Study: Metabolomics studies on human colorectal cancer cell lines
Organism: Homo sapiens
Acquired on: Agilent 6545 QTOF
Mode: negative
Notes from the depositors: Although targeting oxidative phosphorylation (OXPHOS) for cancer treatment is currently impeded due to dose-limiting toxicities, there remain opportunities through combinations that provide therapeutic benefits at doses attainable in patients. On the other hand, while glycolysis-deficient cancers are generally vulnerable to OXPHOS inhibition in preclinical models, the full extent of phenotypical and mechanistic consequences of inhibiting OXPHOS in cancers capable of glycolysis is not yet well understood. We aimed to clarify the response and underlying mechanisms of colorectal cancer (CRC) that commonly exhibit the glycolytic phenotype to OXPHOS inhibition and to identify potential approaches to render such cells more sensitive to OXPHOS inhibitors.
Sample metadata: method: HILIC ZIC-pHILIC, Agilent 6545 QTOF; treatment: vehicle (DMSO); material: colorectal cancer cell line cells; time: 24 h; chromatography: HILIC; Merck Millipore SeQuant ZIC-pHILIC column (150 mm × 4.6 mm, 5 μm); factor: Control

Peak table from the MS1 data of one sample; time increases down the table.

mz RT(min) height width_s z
444.995 3.75 4.3e3 20 -
337.200 3.75 3.6e3 53 -
430.972 3.75 3.5e3 103 -
126.904 3.75 2.1e3 6 -
535.549 3.76 3.0e3 16 -
437.268 3.76 2.4e3 11 -
335.208 3.78 2.2e3 6 -
876.671 3.79 4.6e3 31 -
524.296 3.79 4.1e3 51 -
594.987 3.79 3.6e3 5 -
288.162 3.79 3.1e3 10 -
569.272 3.79 2.6e3 28 -
157.123 3.80 7.8e3 26 -
195.005 3.80 4.6e3 80 -
745.494 3.80 3.1e3 15 -
480.967 3.80 2.1e3 6 -
268.162 3.80 2.1e3 4 -
297.158 3.81 5.7e3 8 -
808.559 3.81 5.0e3 10 -
858.518 3.81 4.6e3 18 -
744.952 3.81 4.6e3 97 -
217.144 3.81 3.9e3 20 -
157.138 3.81 3.8e3 30 -
492.344 3.81 3.0e3 51 -
353.199 3.81 2.9e3 3 -
250.976 3.81 2.4e3 15 -
331.186 3.81 2.3e3 7 -
299.148 3.81 2.2e3 9 -
313.198 3.82 5.5e3 9 -
855.501 3.82 3.9e3 16 -
582.365 3.82 2.6e3 4 -
253.143 3.83 4.5e3 31 -
245.003 3.83 3.9e3 100 -
862.649 3.83 3.7e3 8 -
270.227 3.83 2.8e3 6 -
303.252 3.83 2.8e3 6 -
313.230 3.83 2.5e3 4 -
295.002 3.83 2.2e3 19 -
209.111 3.84 7.9e3 16 -
380.976 3.84 4.7e3 102 -
